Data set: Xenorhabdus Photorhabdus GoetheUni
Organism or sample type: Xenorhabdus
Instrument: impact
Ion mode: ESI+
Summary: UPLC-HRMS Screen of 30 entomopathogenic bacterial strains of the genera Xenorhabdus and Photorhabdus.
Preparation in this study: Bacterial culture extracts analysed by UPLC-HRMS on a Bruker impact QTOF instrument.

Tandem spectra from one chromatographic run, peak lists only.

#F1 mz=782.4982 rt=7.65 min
major:
338.207, 451.291, 239.138
moderate:
168.102, 310.212, 564.375, 339.209
minor:
452.294, 240.141, 445.301, 565.378, 140.105, 219.133, 544.370, 227.175, 199.179, 665.422, 211.144, 311.215, 213.159, 169.104, 215.137

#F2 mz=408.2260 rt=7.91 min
major:
296.172
moderate:
408.226, 129.100, 297.174
minor:
96.079, 95.083, 250.144, 371.268, 232.135, 405.204, 144.080, 404.273, 105.068, 288.217, 307.151, 158.096, 389.280, 120.064, 142.084, 123.081, 184.075, 257.200

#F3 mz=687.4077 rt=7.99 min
major:
355.199, 133.084
moderate:
124.078, 268.225, 229.154, 177.110, 173.097, 171.108
minor:
116.080, 131.088, 147.100, 205.145, 226.148, 175.115, 575.964, 221.138, 146.093, 294.242, 202.109, 173.115, 266.243, 153.100

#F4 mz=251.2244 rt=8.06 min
major:
124.111
moderate:
122.095, 236.236, 234.221, 144.080, 95.083, 96.079, 137.094
minor:
125.116, 235.206, 95.047, 95.071, 120.078, 171.091, 106.064, 110.093, 100.074, 111.077, 160.113, 230.190, 107.085, 109.100

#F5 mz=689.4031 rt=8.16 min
major:
689.406
moderate:
360.228, 590.336, 129.101, 247.144, 491.268, 197.165, 133.084, 330.185, 378.187, 443.266, 459.295, 687.437, 124.079, 477.256, 376.226, 231.116, 342.217
minor:
203.121, 588.374, 661.417, 360.173

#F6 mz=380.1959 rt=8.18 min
major:
380.193
moderate:
116.070, 95.083, 129.099, 221.189, 99.088, 124.115, 257.192, 202.125, 222.127, 105.067
minor:
120.082, 361.227, 212.946, 179.154, 185.894, 211.125, 222.175, 124.074, 333.159, 140.065, 192.175

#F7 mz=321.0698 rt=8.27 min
major:
105.068
moderate:
122.095
minor:
170.117, 106.071, 142.121

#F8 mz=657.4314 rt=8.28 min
major:
133.085
moderate:
102.066, 177.111, 124.079, 131.087, 146.092, 109.073
minor:
147.100, 153.101, 138.096, 117.088, 129.090, 341.183, 168.105, 103.073, 310.176, 175.115, 190.121, 405.201, 173.101, 204.135, 221.140

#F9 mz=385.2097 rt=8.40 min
major:
184.133, 212.128
moderate:
125.069, 144.079, 158.062
minor:
385.212, 156.136, 158.097, 130.063, 152.034, 346.198, 96.079, 213.129, 185.135, 124.073, 129.102, 196.205, 382.210, 198.150, 383.215, 108.043, 145.085

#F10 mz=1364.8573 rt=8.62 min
major:
693.431, 671.449
moderate:
694.434, 672.452
minor:
695.437, 673.456

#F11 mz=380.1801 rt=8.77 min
major:
380.180
minor:
371.175, 371.677, 357.672, 120.080, 358.148, 334.146, 372.180, 366.181, 321.662, 312.152, 372.679, 358.174, 370.178, 308.135, 134.095, 243.113, 342.132, 358.665, 297.146, 320.154, 336.651

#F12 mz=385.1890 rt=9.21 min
major:
198.149, 226.143
moderate:
105.067, 144.079, 199.152
minor:
385.187, 170.153, 227.147, 296.136, 124.074, 202.121, 257.165, 245.031, 318.166, 240.111, 204.010, 247.157, 140.015, 300.129, 125.071, 145.082, 143.071

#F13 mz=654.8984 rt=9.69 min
major:
310.175, 211.107
moderate:
282.181, 423.260, 140.069, 643.907, 654.896, 133.084, 311.178, 644.409
minor:
112.073, 212.110, 283.184, 424.265, 183.113, 644.913, 177.112, 549.849, 500.315, 168.103, 550.353, 124.079

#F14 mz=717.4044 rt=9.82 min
major:
407.216, 369.213, 717.409, 250.142
moderate:
124.075, 370.217, 357.146, 699.401, 232.134, 433.198, 158.079, 408.222, 142.086
minor:
133.085, 687.907, 384.234, 383.229, 251.145, 389.205, 355.200, 698.885, 267.207

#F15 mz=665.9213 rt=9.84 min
major:
239.139, 338.207, 168.102
moderate:
310.212, 451.291, 665.922, 140.106, 339.209
minor:
360.193, 311.216, 133.085, 661.904, 240.141, 255.134, 452.294, 354.200, 657.925, 373.207, 211.145, 649.469, 564.373, 546.855

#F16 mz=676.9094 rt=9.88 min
major:
672.896, 673.402, 168.102, 239.140, 673.905
moderate:
338.206, 623.363, 140.106, 310.213, 133.085
minor:
255.131, 240.140, 318.240, 211.143, 451.290, 147.101, 213.161, 408.224, 339.209, 204.136, 674.402, 311.215

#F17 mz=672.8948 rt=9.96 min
major:
672.899
moderate:
239.139
minor:
338.208, 669.890, 168.102, 310.211, 670.392, 339.212, 662.407, 140.107, 670.895, 124.078, 451.294, 133.084, 399.182, 311.216, 240.140, 661.910, 369.215, 147.100, 665.927, 662.910

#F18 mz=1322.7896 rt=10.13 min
major:
1322.790
moderate:
751.474, 1301.813
minor:
324.191, 1300.806, 752.473, 437.274, 296.194, 550.359, 1302.815, 978.640, 668.431, 569.368, 443.206, 669.434, 733.460, 338.210, 551.365, 225.123, 286.177, 765.484, 451.287

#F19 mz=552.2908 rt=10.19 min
major:
268.227
moderate:
250.216, 269.230
minor:
96.079, 221.190, 251.220

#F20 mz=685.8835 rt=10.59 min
major:
685.885
moderate:
239.137, 681.414, 168.101
minor:
681.910, 215.140, 680.908, 140.106, 683.890, 387.707, 310.213, 458.752, 338.209, 492.785, 507.778, 528.295, 493.781, 662.885, 680.407, 472.729, 443.752, 240.146

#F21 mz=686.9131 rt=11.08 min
major:
686.913
moderate:
683.907
minor:
239.139, 684.402, 338.207, 168.102, 684.909, 310.211, 339.211, 675.923, 685.388, 451.290, 240.142, 683.435, 637.382, 355.201, 133.083, 676.432, 676.929, 563.867, 268.225, 190.123

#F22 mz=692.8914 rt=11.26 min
major:
692.889
moderate:
168.101, 140.106, 239.138, 688.423, 386.705, 387.702, 688.914, 338.207
minor:
388.211, 499.794, 387.206, 215.139, 388.706, 514.798, 515.292, 102.066, 390.202, 443.243, 443.747, 182.118, 507.212

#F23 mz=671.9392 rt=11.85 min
major:
239.139, 338.207, 168.101, 253.155, 671.940
moderate:
352.222, 310.213, 451.291, 182.117, 339.211, 324.229, 465.307
minor:
154.121, 140.106, 452.293, 353.224, 311.216, 636.918, 240.141, 564.374, 169.105, 615.399

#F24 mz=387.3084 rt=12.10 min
major:
258.222
moderate:
260.237, 160.111, 259.223
minor:
95.082, 261.241, 184.888, 131.070, 385.290, 132.078, 119.084, 313.273, 107.966, 239.236, 97.100, 141.110, 199.153, 112.086, 226.142, 245.208, 262.219, 185.061

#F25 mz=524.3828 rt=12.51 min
major:
141.113
moderate:
112.086
minor:
353.182, 107.964, 301.212, 129.986, 95.083, 327.199, 137.132, 142.115, 349.667, 424.380, 257.167, 119.085, 226.949, 175.964, 158.965, 354.183, 255.147, 358.228, 353.260, 180.087

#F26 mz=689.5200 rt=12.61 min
major:
354.269, 353.266, 355.272
moderate:
359.244
minor:
360.243, 359.746, 313.273, 356.275, 524.384, 239.237, 360.745, 524.885, 525.382, 331.284, 358.245

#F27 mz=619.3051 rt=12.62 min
major:
619.304
moderate:
119.083, 133.085
minor:
120.087, 300.910, 240.192, 585.128, 226.950, 601.290, 549.233, 615.504, 314.281, 318.914, 575.170, 353.270, 177.109, 235.186, 195.134, 466.100, 199.128, 253.197, 341.306

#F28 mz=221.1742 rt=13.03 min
major:
114.947, 107.083, 96.937, 137.962, 155.974
moderate:
97.945, 95.084, 98.973, 139.023, 139.943, 132.955, 156.979, 115.948, 154.958, 200.144, 190.072, 103.053, 122.095, 147.118, 105.032, 193.178, 119.048

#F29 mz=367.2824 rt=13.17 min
major:
367.280, 301.212, 123.115
moderate:
108.975, 184.890, 141.112, 109.099, 111.117, 245.097, 177.040, 161.043, 185.889, 189.996, 103.071, 227.992, 308.220, 163.068, 206.931, 218.177, 151.095, 268.113, 258.221

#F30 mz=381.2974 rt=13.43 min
major:
381.297
moderate:
112.026, 95.083, 133.086, 106.949, 109.099
minor:
258.222, 174.937, 272.235, 342.310, 223.047, 107.965, 286.281, 110.101, 150.051, 253.075, 120.079, 222.219, 222.999, 339.196, 186.975, 273.233

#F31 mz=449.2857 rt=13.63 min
major:
381.295
moderate:
422.499
minor:
382.303, 240.076, 137.019, 122.066, 126.946, 114.133, 103.073, 183.210, 335.206, 138.014, 217.121, 329.237, 445.368, 210.032, 187.100, 226.057, 133.087, 140.147, 141.161, 208.994

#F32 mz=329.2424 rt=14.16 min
major:
329.242, 184.134
moderate:
186.223, 326.345, 284.296, 129.986, 212.128, 285.277, 95.084, 156.139, 286.282, 327.380, 184.165, 222.133, 102.089, 327.145, 102.054
minor:
277.102, 111.128, 121.099, 236.991, 249.142

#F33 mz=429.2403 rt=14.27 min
major:
226.952, 158.964
minor:
184.888, 311.298, 141.089, 133.086, 227.957

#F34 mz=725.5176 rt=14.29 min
major:
133.086, 226.951, 725.527
moderate:
393.294, 177.111, 117.088, 166.092, 188.104, 158.962, 686.434, 456.837, 320.865, 685.435, 249.917, 524.823, 265.965, 687.447, 155.098, 232.132, 265.163, 722.602, 295.695

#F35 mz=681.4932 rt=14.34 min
major:
133.085, 226.952, 681.492
moderate:
177.111, 663.450, 429.089, 166.090, 672.983, 221.139, 232.129, 117.089, 144.077, 254.141, 664.453, 607.394, 188.101, 355.069, 210.114, 242.925, 295.689, 679.563
minor:
567.307

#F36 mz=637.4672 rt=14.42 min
major:
226.951
moderate:
362.926, 430.914
minor:
357.262, 158.963, 211.205, 491.334, 119.084, 294.939, 637.471, 498.899, 135.079, 227.957, 265.961, 283.262, 473.325, 625.412, 309.283, 493.420

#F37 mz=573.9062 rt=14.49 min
major:
133.084, 371.229, 226.952, 570.453, 205.106, 265.960, 177.110
moderate:
166.092, 562.919, 409.330, 510.348, 185.079, 372.231, 161.079, 571.474, 311.293, 565.394, 563.425, 573.914, 249.135, 195.120, 178.118

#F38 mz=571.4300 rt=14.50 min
major:
226.952, 371.228, 133.084
moderate:
362.926, 177.111, 158.962, 571.424, 228.954, 531.299, 205.112, 269.178
minor:
283.260, 294.942, 369.211, 409.334, 129.986, 295.936, 569.421, 363.929, 568.500, 355.241, 298.972

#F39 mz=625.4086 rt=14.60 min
major:
119.084
minor:
120.088, 226.951, 129.987, 216.922, 158.965, 111.043, 135.081, 129.055

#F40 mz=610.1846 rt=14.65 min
major:
355.069
moderate:
221.084, 356.072, 281.051, 357.068, 239.095, 299.062, 266.997, 149.044, 147.064
minor:
400.985, 285.009, 415.039, 129.986, 610.188, 226.949, 222.085, 158.963, 489.059, 282.052, 358.067, 133.085

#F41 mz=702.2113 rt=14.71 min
major:
226.951, 355.070
moderate:
371.100, 223.063, 158.965, 362.927, 356.070, 429.088, 281.051, 297.082, 430.913, 299.063
minor:
445.119, 341.017, 372.101, 359.030, 357.068, 266.999, 285.010, 224.065, 265.962, 129.986

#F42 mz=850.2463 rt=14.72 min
major:
355.070, 371.101
moderate:
356.070, 429.088, 223.063, 281.051, 299.061, 372.103, 341.017, 445.120, 357.068, 359.028
minor:
297.082, 285.010, 267.000, 373.100, 226.952, 430.088, 446.119, 149.044, 342.020, 224.064

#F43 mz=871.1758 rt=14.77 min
major:
226.951, 871.176
moderate:
158.964, 265.961, 294.936, 430.910, 129.986
minor:
498.899, 107.966, 242.926, 227.198, 362.926, 447.907, 216.923, 270.976, 515.896, 243.945, 184.888, 259.910, 335.754, 621.524, 304.973

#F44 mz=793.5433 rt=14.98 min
major:
141.112
moderate:
119.084, 112.085, 694.467
minor:
651.426, 133.063, 695.471, 560.394, 652.429, 517.352, 98.069, 385.294, 142.115, 239.236, 226.952, 519.367, 111.043, 665.439, 120.087, 518.358

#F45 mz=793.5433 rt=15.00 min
major:
141.112
moderate:
119.084, 112.085, 694.467
minor:
651.425, 695.470, 133.063, 142.115, 517.351, 239.236, 98.069, 560.394, 385.294, 652.428, 519.368, 146.095, 665.440

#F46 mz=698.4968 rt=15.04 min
major:
226.951, 119.084
moderate:
239.236, 385.295, 158.963, 362.926, 519.369, 430.913
minor:
694.568, 135.079, 386.298, 120.088, 311.296, 294.938, 698.497, 111.041, 133.064, 367.283, 501.356, 653.436, 694.402, 133.084

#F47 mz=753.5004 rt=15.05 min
major:
101.069
moderate:
619.526, 226.951
minor:
620.531, 158.964, 362.926, 430.915, 711.377, 265.962, 161.082, 119.084, 102.073, 621.534
